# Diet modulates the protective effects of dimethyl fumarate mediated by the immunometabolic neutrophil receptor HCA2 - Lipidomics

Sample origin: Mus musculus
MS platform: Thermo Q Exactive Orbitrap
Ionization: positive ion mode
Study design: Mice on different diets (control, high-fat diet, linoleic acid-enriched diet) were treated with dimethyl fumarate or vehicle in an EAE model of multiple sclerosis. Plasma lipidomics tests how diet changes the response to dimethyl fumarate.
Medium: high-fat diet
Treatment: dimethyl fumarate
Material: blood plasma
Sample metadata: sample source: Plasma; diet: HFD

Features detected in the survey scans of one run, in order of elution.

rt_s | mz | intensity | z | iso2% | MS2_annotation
1217 | 820.7380 | 2.2e8 | 1 | 17 |
1217 | 851.7084 | 7.2e7 | 1 | 16 |
1217 | 1024.8305 | 3.0e7 | 1 | - |
1217 | 549.4870 | 3.0e7 | 1 | - | C35H65O4+
1217 | 825.6930 | 2.6e7 | 1 | 14 |
1217 | 547.4711 | 2.3e7 | 1 | - | C35H64O5 [M+H-H2O]+
1217 | 1756.4520 | 1.7e7 | - | - |
1217 | 1730.4411 | 1.6e7 | 1 | - |
1217 | 1751.5032 | 1.4e7 | 1 | - |
1217 | 1725.4881 | 1.1e7 | 1 | - |
1217 | 1680.4243 | 1.1e7 | 1 | 62 |
1219 | 573.4866 | 2.8e7 | 1 | - |
1219 | 1701.4878 | 1.3e7 | 1 | 81 |
1222 | 898.7849 | 3.1e9 | 1 | 21 | C57H104NO6+
1222 | 948.8000 | 5.2e8 | 1 | - |
1222 | 575.5026 | 1.8e8 | 1 | - | C37H67O4+
1222 | 599.5026 | 1.8e8 | 1 | - |
1222 | 601.5181 | 1.7e8 | 1 | - |
1222 | 903.7394 | 1.5e8 | 1 | - | C57H100O6 [M+Na]+
1222 | 1753.5197 | 8.1e7 | 1 | 83 |
1222 | 1779.5336 | 6.0e7 | 1 | 63 |
1222 | 881.7585 | 5.3e7 | 1 | 21 |
1222 | 1727.5044 | 4.9e7 | 1 | 84 |
1222 | 1732.4581 | 3.2e7 | 1 | 69 |
1222 | 1804.5383 | 2.7e7 | - | - |
1222 | 1809.4910 | 1.9e7 | - | - |
1222 | 1777.5178 | 1.8e7 | 1 | - |
1222 | 872.8594 | 1.6e7 | - | - |
1222 | 1830.5558 | 1.5e7 | - | - |
1222 | 872.7000 | 1.4e7 | - | - |
1224 | 872.7703 | 2.7e9 | 1 | 20 |
1224 | 877.7247 | 1.4e8 | 1 | 20 |
1224 | 855.7435 | 5.9e7 | 1 | 18 | C55H98O6 [M+H]+
1224 | 1758.4731 | 5.6e7 | 1 | 69 |
1224 | 1784.4871 | 3.2e7 | 1 | 78 |
1224 | 954.7580 | 1.9e7 | - | - |
1227 | 975.8190 | 1.0e8 | - | - |
1227 | 910.7841 | 1.8e7 | 1 | - | C58H104NO6+
1230 | 979.7715 | 1.2e7 | 1 | - |
1230 | 936.7991 | 1.0e7 | 1 | - | C60H106NO6+
1233 | 1000.8311 | 9.5e7 | 1 | 26 |
1233 | 860.7701 | 5.4e7 | 1 | 18 | TG 51:3, C54H98O6 [M+NH4]+
1233 | 1005.7869 | 1.2e7 | 1 | - |
1236 | 924.8005 | 1.3e9 | 1 | - |
1236 | 929.7548 | 1.4e8 | 1 | - | C59H102O6 [M+Na]+
1236 | 886.7856 | 5.0e7 | 1 | 22 | TG 53:4, C56H100O6 [M+NH4]+
1236 | 955.7699 | 3.6e7 | 1 | - | C61H104O6 [M+Na]+
1236 | 1810.5045 | 3.0e7 | 1 | 76 |
1236 | 625.5183 | 2.9e7 | 1 | - |
1236 | 1805.5508 | 2.5e7 | 1 | 83 |
1236 | 1836.5180 | 1.9e7 | 1 | 85 |
1236 | 1831.5661 | 1.8e7 | 1 | 82 |
1238 | 976.8304 | 1.2e8 | 1 | - |
1238 | 1026.8472 | 2.6e7 | 1 | - |
1238 | 1741.5172 | 2.0e7 | 1 | 81 |
1238 | 912.7991 | 1.4e7 | 1 | - |
1241 | 829.7981 | 1.4e9 | 1 | 16 |
1241 | 950.8154 | 3.4e8 | 1 | - | TG 58:7, C61H104O6 [M+NH4]+
1241 | 570.5465 | 2.6e8 | - | - |
1241 | 834.7526 | 1.3e8 | 1 | 17 | TG 49:2, C52H96O6 [M+NH4]+
1241 | 822.7546 | 1.1e8 | 1 | 17 |
1241 | 828.7923 | 9.0e7 | - | - |
1241 | 523.4715 | 8.2e7 | 1 | - |
1241 | 549.4872 | 2.9e7 | 1 | - |
1241 | 1717.5147 | 2.7e7 | 1 | 45 |
1241 | 1712.5649 | 2.6e7 | 1 | 60 |
1241 | 569.5403 | 2.0e7 | - | - |
1241 | 1666.4918 | 1.5e7 | 1 | - |
1244 | 1686.5520 | 4.2e7 | 1 | 71 |
1244 | 1691.5033 | 2.6e7 | 1 | 67 |
1244 | 1782.5534 | 2.2e7 | - | - |
1244 | 1808.5706 | 1.9e7 | 1 | - |
1244 | 796.7376 | 1.4e7 | 1 | 27 | TG 46:0, C49H94O6 [M+NH4]+
1244 | 1787.5008 | 1.2e7 | - | - |
1244 | 1813.5194 | 1.1e7 | - | - |
1246 | 874.7863 | 3.5e9 | 1 | 20 |
1246 | 900.8007 | 2.3e9 | 1 | - |
1246 | 848.7700 | 4.8e8 | 1 | 18 | TG 50:2, C53H98O6 [M+NH4]+
1246 | 601.5184 | 3.2e8 | 1 | - |
1246 | 575.5028 | 1.8e8 | 1 | - | C37H67O4+
1246 | 879.7403 | 1.6e8 | 1 | - |
1246 | 577.5187 | 1.6e8 | 1 | 8 |
1246 | 1731.5369 | 1.0e8 | 1 | 82 |
1246 | 1757.5515 | 1.0e8 | 1 | 80 |
1246 | 1736.4891 | 5.7e7 | 1 | 75 |
1246 | 1762.5057 | 5.5e7 | 1 | 83 |
1246 | 1783.5653 | 4.5e7 | 1 | 60 |
1246 | 1705.5207 | 3.0e7 | 1 | 56 |
1246 | 857.7594 | 2.9e7 | 1 | - |
1246 | 551.5026 | 2.3e7 | 1 | - | C35H67O4+
1246 | 1710.4731 | 1.5e7 | 1 | - |
1249 | 905.7552 | 1.3e8 | 1 | - |
1249 | 1788.5184 | 2.7e7 | 1 | 76 |
1249 | 853.7248 | 2.5e7 | 1 | - |
1249 | 883.7747 | 2.3e7 | 1 | 16 |
1249 | 1003.8477 | 1.2e7 | - | - |
1252 | 599.5027 | 2.1e7 | 1 | - |
1255 | 926.8150 | 4.5e8 | 1 | - |
1255 | 836.7705 | 1.7e7 | 1 | - | TG 49:1, C52H98O6 [M+NH4]+
1257 | 952.8312 | 2.4e8 | 1 | 24 | TG 58:6, C61H106O6 [M+NH4]+
1257 | 978.8471 | 7.7e7 | 1 | 25 |
1257 | 888.8013 | 7.4e7 | 1 | 20 |
1257 | 931.7709 | 5.5e7 | 1 | - |
1257 | 862.7862 | 4.6e7 | 1 | 18 | TG 51:2, C54H100O6 [M+NH4]+
1257 | 957.7869 | 4.0e7 | 1 | 25 |
1257 | 893.7572 | 1.4e7 | 1 | - |
1257 | 983.8022 | 1.3e7 | 1 | 21 |
1260 | 714.6184 | 7.7e8 | 1 | 15 | CE 22:6, C49H76O2 [M+NH4]+
1260 | 719.5730 | 1.5e8 | 1 | 14 |
1260 | 1411.2030 | 1.4e8 | 1 | 57 |
1260 | 914.8161 | 3.3e7 | 1 | - | TG 55:4, C58H104O6 [M+NH4]+
1260 | 1416.1554 | 2.8e7 | 1 | - |
1260 | 697.5915 | 1.9e7 | 1 | 14 |
1260 | 1004.8615 | 1.1e7 | 1 | - | C65H110O6 [M+NH4]+
1263 | 1573.3856 | 2.4e7 | - | - |
1263 | 1578.3398 | 2.1e7 | 1 | 71 |
1263 | 1575.3920 | 1.9e7 | 1 | - |
1266 | 876.8021 | 2.3e9 | 1 | 20 | TG 52:2, C55H102O6 [M+NH4]+
1266 | 902.8166 | 1.5e9 | 1 | 21 | TG 54:3, C57H104O6 [M+NH4]+
1266 | 850.7861 | 3.5e8 | 1 | 19 |
1266 | 577.5186 | 2.8e8 | 1 | - | C37H69O4+
1266 | 603.5342 | 2.4e8 | 1 | 13 |
1266 | 928.8296 | 2.3e8 | 1 | 21 | TG 56:4, C59H106O6 [M+NH4]+
1266 | 881.7562 | 1.8e8 | 1 | 19 |
1266 | 907.7711 | 1.4e8 | 1 | 24 |
1266 | 1740.5227 | 3.5e7 | 1 | - |
1266 | 551.5030 | 3.0e7 | 1 | 9 | C35H67O4+
1266 | 855.7415 | 2.9e7 | 1 | - |
1266 | 1761.5833 | 2.7e7 | 1 | 77 |
1266 | 1766.5380 | 2.6e7 | 1 | 85 |
1266 | 1787.5990 | 1.3e7 | 1 | 77 |
1266 | 1792.5523 | 1.3e7 | 1 | 88 |
1266 | 629.5500 | 1.3e7 | 1 | - |
1268 | 664.6026 | 5.8e7 | 1 | 13 |
1268 | 824.7699 | 4.4e7 | 1 | 17 |
1268 | 601.5185 | 3.2e7 | 1 | - |
1268 | 955.8490 | 2.8e7 | - | - | C60H111N2O6+
1268 | 933.7827 | 2.0e7 | 1 | - |
1271 | 1337.1880 | 9.9e7 | - | - |
1271 | 1339.1950 | 5.1e7 | - | - |
1274 | 690.5566 | 1.9e7 | 1 | - |
1274 | 369.3704 | 1.1e7 | - | - |
1274 | 369.3265 | 1.1e7 | 1 | - |
1277 | 690.6185 | 2.7e9 | 1 | 14 | CE 20:4, C47H76O2 [M+NH4]+
1277 | 1363.2050 | 2.3e9 | 1 | 53 |
1277 | 369.3512 | 2.1e9 | 1 | 4 | C27H45+
1277 | 673.5918 | 9.1e7 | 1 | - |
1277 | 2035.7856 | 6.8e7 | 1 | - |
1277 | 1041.9354 | 5.2e7 | 1 | 33 |
1277 | 890.8171 | 2.1e7 | 1 | - | TG 53:2, C56H104O6 [M+NH4]+
1277 | 916.8310 | 1.7e7 | 1 | - | TG 55:3, C58H106O6 [M+NH4]+
1277 | 287.2728 | 1.3e7 | 1 | - | C21H35+
1277 | 1346.1767 | 1.2e7 | 1 | 75 |
1277 | 1364.0340 | 1.2e7 | 3 | - |
1280 | 695.5726 | 3.1e8 | 1 | 14 |
1280 | 1368.1555 | 6.8e7 | 1 | 57 |
1280 | 2042.7452 | 1.4e7 | 1 | - |
1280 | 2040.7345 | 1.1e7 | - | - |
1282 | 716.6334 | 2.9e8 | 1 | 15 | CE 22:5, C49H78O2 [M+NH4]+
1282 | 1389.2180 | 1.3e8 | 1 | 58 |
1282 | 721.5884 | 9.5e7 | 1 | 15 |
1282 | 704.6334 | 5.5e7 | 1 | 15 |
1282 | 383.3665 | 4.3e7 | 1 | - |
1285 | 904.8325 | 3.3e8 | 1 | 21 | TG 54:2, C57H106O6 [M+NH4]+
1285 | 878.8169 | 1.8e8 | 1 | 19 |
1285 | 930.8478 | 1.4e8 | 1 | 22 |
1285 | 909.7875 | 4.7e7 | 1 | - |
1285 | 852.8010 | 4.1e7 | 1 | 15 |
1285 | 675.6059 | 3.0e7 | 1 | 14 |
1285 | 605.5500 | 2.8e7 | 1 | - |
1285 | 883.7719 | 2.4e7 | - | - | C55H104O6 [M+Na]+
1285 | 709.5888 | 2.1e7 | - | - |
1285 | 935.8030 | 1.9e7 | 1 | - |
1285 | 579.5347 | 1.2e7 | 1 | - | C37H71O4+
1285 | 982.8771 | 1.0e7 | 1 | - |
1288 | 1289.1889 | 3.0e8 | 1 | 49 |
1288 | 1339.2014 | 6.7e7 | 1 | 105 |
1288 | 1937.7703 | 5.6e7 | 1 | 108 |
1288 | 640.6023 | 2.2e7 | 1 | 17 |
1288 | 1353.2153 | 1.6e7 | 1 | 55 |
1288 | 1294.1445 | 1.4e7 | - | - |
1290 | 1315.2047 | 1.7e9 | 1 | 50 | C90H156NO4+
1290 | 666.6184 | 1.6e9 | 1 | 12 | CE 18:2, C45H76O2 [M+NH4]+
1290 | 1963.7859 | 1.3e8 | 1 | - |
1290 | 1017.9358 | 1.1e8 | 1 | 30 |
1290 | 1263.1725 | 3.6e7 | 1 | 46 | C86H152NO4+
1290 | 1368.2357 | 3.0e7 | 1 | 16 |
1290 | 1298.1784 | 2.8e7 | 1 | 46 | C90H153O4+
1290 | 956.8633 | 2.7e7 | 1 | - | TG 58:4, C61H110O6 [M+NH4]+
1290 | 397.3822 | 2.3e7 | - | - |
1290 | 649.5918 | 2.2e7 | 1 | - |
1290 | 1912.7599 | 1.8e7 | - | - |
1293 | 671.5726 | 1.9e8 | 1 | - |
1293 | 693.6366 | 3.8e7 | 1 | - |
1293 | 719.6522 | 1.9e7 | - | - |
1296 | 1320.1558 | 8.9e7 | 1 | 50 |
1296 | 1968.7327 | 2.9e7 | 1 | - |
1296 | 918.8476 | 1.1e7 | 1 | - |
1299 | 1329.2176 | 5.3e7 | 1 | - |
1299 | 383.3666 | 2.6e7 | 1 | - |
